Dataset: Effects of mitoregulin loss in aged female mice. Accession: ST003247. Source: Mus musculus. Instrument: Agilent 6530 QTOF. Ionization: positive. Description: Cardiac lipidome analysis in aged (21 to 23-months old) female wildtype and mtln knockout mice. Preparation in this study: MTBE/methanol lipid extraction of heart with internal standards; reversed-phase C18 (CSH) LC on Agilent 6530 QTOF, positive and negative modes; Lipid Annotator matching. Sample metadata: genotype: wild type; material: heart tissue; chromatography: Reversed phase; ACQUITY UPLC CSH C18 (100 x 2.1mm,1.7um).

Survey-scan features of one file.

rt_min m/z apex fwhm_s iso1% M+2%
14.20 772.755 3.0e3 6 45 20
14.22 858.792 4.6e3 7 70 -
14.22 305.158 2.4e3 15 - -
14.23 893.761 1.9e4 7 65 25
14.23 999.914 9.0e3 9 35 -
14.23 211.193 2.7e3 13 - -
14.24 1055.902 2.0e4 6 76 29
14.24 1143.008 1.4e4 5 83 39
14.24 1157.024 1.3e4 5 86 33
14.24 919.780 1.3e4 5 66 -
14.24 303.129 1.1e4 15 14 -
14.24 885.807 3.8e3 6 - -
14.24 648.463 2.9e3 20 29 -
14.26 973.763 1.3e4 13 64 30
14.26 983.817 1.3e4 6 - -
14.26 1028.867 8.8e3 8 74 -
14.26 331.161 7.3e3 12 - -
14.26 261.131 6.4e3 16 13 -
14.26 999.779 4.4e3 7 66 -
14.27 1023.916 2.6e4 12 41 14
14.27 1037.932 2.0e4 11 38 11
14.27 317.145 1.6e4 14 14 -
14.27 1048.929 9.6e3 6 72 31
14.27 1062.942 7.0e3 7 74 30
14.27 992.890 5.3e3 6 82 -
14.27 225.209 5.2e3 12 - -
14.27 239.223 3.6e3 11 19 34
14.27 1018.903 1.9e3 4 88 -
14.28 913.769 1.2e4 4 - -
14.28 887.753 5.7e3 4 - -
14.29 765.580 3.6e3 18 38 -
14.29 967.868 3.5e3 4 - -
14.29 663.455 2.1e3 50 - -
14.30 940.829 1.6e4 9 63 -
14.32 871.712 8.0e3 5 - -
14.32 872.732 5.1e3 6 54 -
14.33 964.835 1.4e4 9 67 -
14.33 1688.477 6.7e3 5 118 71
14.33 990.855 3.9e3 7 76 -
14.33 1662.465 2.0e3 4 96 56
14.34 897.730 1.5e4 8 - -
14.34 1683.522 7.2e3 4 122 82
14.35 898.750 9.8e3 7 - -
14.35 356.352 2.5e3 79 31 -
14.36 577.516 3.7e3 6 38 -
14.36 919.838 3.4e3 6 - -
14.36 1016.854 2.2e3 8 81 -
14.36 196.128 1.9e3 16 - -
14.37 865.781 3.6e3 5 - -
14.37 603.530 2.7e3 4 44 -
14.37 1044.825 2.7e3 6 70 -
14.37 358.368 2.3e3 75 - -
14.39 1070.838 2.4e3 6 77 -
14.41 944.852 6.7e3 8 - -
14.41 330.336 2.8e3 76 - -
14.42 923.746 1.9e4 6 - -
14.42 925.761 6.1e3 4 - -
14.42 976.890 6.1e3 7 - -
14.42 1030.875 3.4e3 16 - -
14.43 1026.975 7.5e3 4 - -
14.43 217.104 5.8e3 68 - -
14.43 1027.994 5.4e3 4 - -
14.43 1015.931 2.8e3 10 - -
14.43 1332.302 1.9e3 5 - -
14.43 833.775 1.8e3 5 - -
14.45 675.685 2.4e4 7 47 12
14.45 371.359 4.1e3 4 - -
14.45 386.380 3.0e3 5 - -
14.46 966.858 9.9e3 12 - -
14.46 914.827 6.1e3 7 - -
14.46 922.010 5.1e3 31 - -
14.46 951.824 3.6e3 7 - -
14.46 832.785 3.4e3 5 - -
14.46 1326.292 2.1e3 4 - -
14.47 940.840 1.0e4 6 - -
14.47 1055.906 5.2e3 4 101 -
14.47 1143.013 3.9e3 4 76 -
14.47 1157.027 3.6e3 4 75 40
14.48 809.779 1.8e3 5 - -
14.49 900.806 2.1e4 21 - -
14.49 838.792 1.6e4 6 64 22
14.49 1022.919 1.2e4 6 77 -
14.49 1048.935 6.0e3 6 72 -
14.49 1062.948 5.5e3 7 70 -
14.49 1074.951 3.0e3 8 74 -
14.49 1088.963 2.6e3 7 68 -
14.50 1030.887 1.6e4 6 78 -
14.50 957.842 1.5e4 6 - -
14.50 959.823 1.5e4 4 - -
14.50 895.782 1.5e4 6 74 -
14.50 874.791 1.4e4 29 59 -
14.50 1036.927 1.0e4 8 78 -
14.50 869.763 7.2e3 4 67 34
14.50 1009.863 3.0e3 4 - -
14.50 863.802 2.1e3 4 - -
14.52 1024.932 2.0e4 8 64 -
14.52 834.795 1.3e4 6 54 21
14.52 849.779 3.1e3 28 - -
14.53 1038.943 1.8e4 9 64 -
14.53 886.825 1.8e4 7 60 -
14.53 922.814 1.0e4 3 - -
14.53 985.846 7.4e3 4 - -
14.53 225.211 5.3e3 8 - -
14.53 664.455 2.2e3 34 - -
14.54 1050.947 9.9e3 7 72 -
14.54 945.885 6.3e3 4 - -
14.54 1057.909 3.2e3 9 - -
14.54 492.408 2.5e3 10 - -
14.54 965.865 2.4e3 3 - -
14.54 835.618 2.4e3 9 42 -
14.55 1064.957 8.6e3 7 77 -
14.55 261.132 6.1e3 33 13 -
14.55 848.778 4.8e3 33 - -
14.55 1009.895 4.4e3 4 - -
14.55 792.782 4.0e3 4 55 -
14.55 1077.963 3.7e3 5 - -
14.55 1011.873 3.2e3 6 - -
14.55 617.914 1.8e3 24 57 -
14.56 968.866 1.8e4 7 68 -
14.56 1020.920 6.0e3 4 64 -
14.56 915.798 4.4e3 4 - -
14.58 288.290 2.1e4 80 - -
14.58 992.874 1.0e4 10 74 -
14.58 1018.888 6.1e3 9 80 -
14.59 857.762 6.9e3 8 65 25
14.60 899.765 8.0e3 4 - -
14.61 925.771 1.3e4 4 - -
14.61 951.882 1.2e4 3 - -
14.61 926.788 8.6e3 5 - -
14.61 1062.893 5.8e3 4 83 -
14.62 1089.919 1.8e3 4 - -
14.64 935.827 2.4e4 6 - -
14.64 1026.947 1.9e4 7 75 -
14.64 959.878 1.4e4 5 - -
14.65 912.836 2.4e4 9 57 -
14.65 1040.961 1.6e4 9 73 -
14.65 1467.146 2.5e3 4 101 -
14.65 1493.159 1.9e3 6 107 70
14.66 994.889 8.5e3 15 74 -
14.66 1038.929 3.6e3 4 - -
14.67 1032.903 2.3e4 6 72 -
14.67 765.581 6.0e3 33 - -
14.67 1077.948 4.0e3 4 - -
14.67 1058.920 3.9e3 12 70 -
14.67 839.770 2.3e3 3 - -
14.68 836.813 2.8e4 4 59 23
14.68 947.905 1.0e4 4 - -
14.68 866.821 1.0e4 5 - -
14.68 867.805 9.3e3 6 47 -
14.68 898.791 8.5e3 29 - -
14.68 1052.963 8.3e3 9 67 -
14.68 750.562 6.9e3 31 - -
14.68 810.790 6.3e3 4 63 -
14.68 924.826 6.0e3 3 - -
14.68 1076.959 5.3e3 7 - -
14.68 1090.977 4.6e3 4 79 -
14.68 1064.972 4.3e3 18 73 -
14.68 897.795 4.2e3 18 - -
14.68 841.758 3.7e3 4 67 55
14.68 1102.971 3.4e3 6 72 -
14.68 865.808 2.9e3 4 - -
14.68 1113.001 1.8e3 6 87 -
14.68 819.783 1.8e3 6 - -
14.69 888.844 2.2e4 5 63 -
14.69 1066.976 7.8e3 9 72 -
14.69 806.573 3.8e3 31 - -
14.69 1116.997 2.8e3 6 75 -
14.69 1084.932 2.0e3 12 65 -
14.71 1078.978 6.1e3 11 70 -
14.71 478.391 4.0e3 33 - -
14.71 663.457 2.9e3 31 - -
14.71 873.781 2.8e3 8 - -
14.71 792.562 2.7e3 33 - -
14.72 1034.921 2.1e4 10 - -
14.72 548.505 1.3e4 29 40 -
14.72 914.856 1.1e4 11 61 -
14.72 648.464 6.7e3 31 - -
14.72 1060.952 4.9e3 3 - -
14.72 1445.160 3.8e3 4 83 52
14.72 1093.995 3.8e3 12 - -
14.72 1104.989 3.4e3 6 75 -
14.72 794.791 3.4e3 4 63 -
14.72 891.835 3.3e3 5 - -
14.72 999.935 2.4e3 4 - -
14.72 829.754 1.8e3 18 - -
14.73 996.900 8.6e3 9 63 -
14.73 1020.904 8.5e3 11 69 -
14.73 1048.960 6.4e3 9 72 -
14.73 1074.978 3.4e3 7 75 -
14.73 1046.928 2.9e3 12 67 -
14.73 1153.024 2.2e3 5 75 -
14.73 1211.111 2.0e3 14 67 -
14.73 1419.143 1.8e3 4 111 -
14.73 1100.991 1.8e3 8 - -
14.74 912.824 9.4e3 4 43 -
14.74 885.799 3.7e3 17 - -
14.75 950.911 1.5e4 4 65 -
14.75 937.834 1.1e4 4 - -
14.75 1090.932 9.1e3 3 87 -
14.75 1022.927 7.6e3 8 61 -
14.75 1179.035 4.0e3 6 70 -
14.75 979.915 3.8e3 5 - -
14.75 886.807 3.3e3 3 - -
14.75 927.805 3.0e3 3 - -
14.75 1193.056 1.9e3 4 62 -
14.75 856.765 1.8e3 10 - -
14.77 966.889 2.0e4 9 59 -
14.77 1054.977 1.7e4 6 76 -
14.77 1068.992 1.7e4 6 74 -
14.77 1059.001 1.0e4 14 79 -
14.77 1050.975 6.9e3 10 71 -
14.77 1060.966 5.4e3 3 - -
14.78 940.870 1.6e4 8 61 -
14.78 647.462 1.4e4 30 - -
14.78 1024.955 6.7e3 9 70 -
14.78 289.293 4.4e3 72 - -
14.78 391.286 4.2e3 33 36 -
14.78 1061.951 3.9e3 9 - -
14.78 751.566 3.9e3 33 - -
14.78 867.778 2.6e3 6 - -
14.78 832.808 2.4e3 4 - -
14.78 884.797 2.3e3 14 - -
14.78 1115.012 2.1e3 9 74 -
14.78 1152.095 1.9e3 5 - -
14.78 868.769 1.8e3 7 - -
14.79 1010.917 2.1e4 10 65 -
14.79 1035.925 1.3e4 10 - -
14.79 764.577 1.1e4 31 - -
14.79 1104.977 5.0e3 3 80 -
14.79 1080.990 5.0e3 10 70 -
14.79 872.778 4.4e3 31 - -
14.79 1119.010 3.7e3 10 77 -
14.79 289.114 3.3e3 23 - -
14.79 855.758 2.9e3 11 - -
14.79 317.325 2.8e3 44 - -
14.79 858.809 2.4e3 3 - -
14.79 766.580 2.0e3 28 - -
14.79 807.578 2.0e3 33 - -
14.79 649.467 1.9e3 17 - -
14.79 778.595 1.8e3 31 59 -
14.80 921.863 9.2e3 6 - -
14.80 896.792 4.2e3 14 - -
14.80 1155.038 3.4e3 5 67 -
14.80 1181.048 3.4e3 6 76 -
14.80 869.778 3.3e3 16 78 81
14.80 835.609 2.4e3 23 - -
14.80 981.889 1.9e3 11 - -
14.81 946.883 2.7e4 5 67 -
14.81 890.856 1.7e4 5 66 -
14.81 864.840 1.6e4 4 60 28
14.81 1036.937 1.6e4 7 66 -
14.81 942.885 1.1e4 6 65 -
14.81 838.820 6.8e3 4 - -
14.81 1095.005 4.7e3 9 72 -
14.81 895.827 4.1e3 6 - -
14.81 1107.003 3.9e3 10 68 -
14.82 916.873 1.6e4 5 66 -
14.82 998.915 9.5e3 6 67 -
14.82 1000.951 8.1e3 4 62 -
14.82 1026.972 5.9e3 7 70 -
14.82 1121.022 3.2e3 9 70 -
14.82 492.406 3.0e3 32 41 -
14.82 927.822 2.1e3 3 - -
14.82 1088.982 1.9e3 14 82 -
14.82 1103.003 1.8e3 8 80 -
14.84 1062.959 5.1e3 11 74 -
14.84 912.845 4.7e3 5 80 -
14.84 1052.988 4.4e3 6 62 -
14.84 1076.987 3.1e3 9 81 -
14.84 911.836 3.0e3 3 - -
14.84 811.624 2.5e3 9 - -
14.85 992.916 1.4e4 4 70 64
14.85 910.855 4.3e3 6 - -
14.85 1279.181 3.4e3 14 122 63
14.85 883.788 3.4e3 10 - -
14.85 326.255 2.1e3 21 - -
14.85 1244.150 1.9e3 14 89 -
14.85 1154.112 1.8e3 4 - -
14.85 812.645 1.8e3 9 - -
14.86 935.886 2.3e4 4 43 -
14.86 1056.992 1.9e4 6 74 -
14.86 1030.973 1.9e4 11 84 40
14.86 1044.991 1.9e4 5 71 -
14.86 1071.007 1.8e4 6 72 -
14.86 968.894 8.7e3 10 64 -
14.86 1005.958 6.9e3 11 52 -
14.86 963.908 6.0e3 4 - -
14.86 1020.948 5.0e3 7 - -
14.86 1083.005 4.8e3 7 75 -
14.86 1024.931 4.4e3 4 65 -
14.86 834.604 4.2e3 31 - -
14.86 965.882 3.8e3 7 - -
14.86 979.941 3.7e3 4 - -
14.86 515.427 2.7e3 19 - -
14.86 886.832 2.7e3 4 65 -
14.86 1168.127 2.0e3 5 - -
14.86 1141.058 1.9e3 6 104 92
14.86 822.769 1.9e3 16 - -
14.87 331.161 1.9e4 20 16 -
14.87 1012.931 1.8e4 6 69 -
14.87 213.190 2.7e3 18 - -
14.87 1183.059 2.5e3 6 67 -
14.87 1157.037 2.3e3 8 87 -
14.87 1066.995 2.2e3 5 84 -
14.88 1097.018 1.2e4 5 85 -
14.88 239.224 7.5e3 17 19 35
14.88 227.206 4.3e3 19 - -
14.88 1212.996 3.5e3 4 92 -
14.88 860.838 2.8e3 4 - -
14.88 1109.019 2.2e3 9 91 -
14.88 529.444 1.8e3 19 46 -
14.90 1038.950 6.9e3 11 66 -
14.90 923.843 4.3e3 9 - -
14.90 501.410 2.8e3 20 - -
14.90 835.803 2.2e3 4 - -
14.90 1007.945 2.2e3 4 - -
14.90 266.244 1.9e3 18 - -
14.90 226.212 1.9e3 18 - -
14.91 918.887 1.4e4 4 63 -
14.91 944.899 1.2e4 4 59 -
14.91 892.869 1.1e4 4 66 36
14.91 975.915 1.0e4 6 - -
14.91 1000.930 9.5e3 5 71 -
14.91 316.321 9.1e3 126 - -
14.91 866.844 5.8e3 4 - -
14.91 1028.987 4.6e3 4 75 -
14.91 1003.970 4.3e3 4 - -
14.91 1065.979 2.7e3 13 - -
14.91 1123.037 2.0e3 6 70 -
14.91 1056.004 1.9e3 4 - -
14.92 300.202 8.8e3 79 - -
14.92 948.884 6.8e3 6 85 59
14.92 971.906 4.8e3 5 - -
14.93 211.194 7.3e3 19 - -
14.93 252.228 2.7e3 19 - -
14.93 388.256 2.4e3 37 - -
14.93 847.784 2.0e3 7 - -
14.94 962.916 1.6e4 4 66 -
14.94 1060.008 8.7e3 4 47 -
14.94 344.229 5.4e3 85 21 -
14.94 121.122 4.6e3 178 - -
14.94 1033.981 4.1e3 9 - -
14.94 911.821 3.1e3 5 - -
14.94 1041.972 3.0e3 7 - -
14.94 228.106 2.5e3 38 - -
14.94 172.883 2.2e3 14 - -
14.95 1014.947 1.6e4 5 - -
14.95 225.209 1.2e4 19 - -
14.95 1073.021 8.8e3 4 80 33
14.95 1046.998 5.3e3 9 73 -
14.95 1085.021 5.1e3 6 74 -
14.95 1099.031 4.8e3 7 74 34
14.95 937.878 4.6e3 8 - -
14.95 996.920 3.5e3 7 - -
14.95 927.837 2.7e3 6 - -
14.95 1022.946 2.5e3 4 64 -
14.95 1066.987 2.3e3 3 - -
14.99 239.154 1.5e4 4 13 -
14.99 289.122 3.1e3 4 - -
14.99 317.335 2.1e3 3 - -
14.99 226.217 2.0e3 5 - -
15.00 344.241 5.4e3 3 20 -
15.00 256.182 4.5e3 4 - -
15.00 358.380 2.0e3 4 - -
15.01 227.210 4.4e3 5 - -
15.01 217.110 2.4e3 3 - -
15.03 211.193 7.1e3 158 19 -
15.03 283.183 6.4e3 4 - -
15.04 165.049 2.0e3 35 - -
15.06 1261.186 6.5e3 4 102 -
15.06 874.791 3.6e3 21 - -
15.06 903.841 3.4e3 4 - -
15.06 898.790 3.2e3 26 - -
15.06 966.876 2.4e3 7 - -
15.06 890.889 2.3e3 6 - -
15.06 952.864 1.9e3 4 - -
15.06 956.884 1.8e3 13 - -
15.07 1277.182 2.9e4 4 103 50
15.07 974.954 3.6e3 10 - -
15.07 901.826 3.3e3 4 - -
15.07 967.885 2.7e3 9 - -
15.07 953.868 2.5e3 7 73 -
15.07 969.891 2.3e3 12 - -
15.07 982.896 2.3e3 11 - -
15.07 975.928 2.2e3 5 - -
15.07 977.885 2.2e3 4 - -
15.09 765.585 4.6e3 9 - -
15.09 1246.164 4.3e3 4 92 51
15.09 948.922 3.4e3 4 - -
15.09 289.114 3.1e3 39 - -
15.09 979.891 2.6e3 9 71 98
15.09 944.883 2.2e3 6 - -
15.09 1284.137 1.9e3 5 96 -
15.10 478.389 3.9e3 156 - -
15.10 970.891 2.3e3 17 80 -
15.10 1233.145 2.1e3 6 92 -
15.11 1045.000 2.7e3 4 - -
15.11 968.883 2.5e3 6 - -
15.11 984.904 2.4e3 16 68 -
15.11 1018.973 2.4e3 5 - -
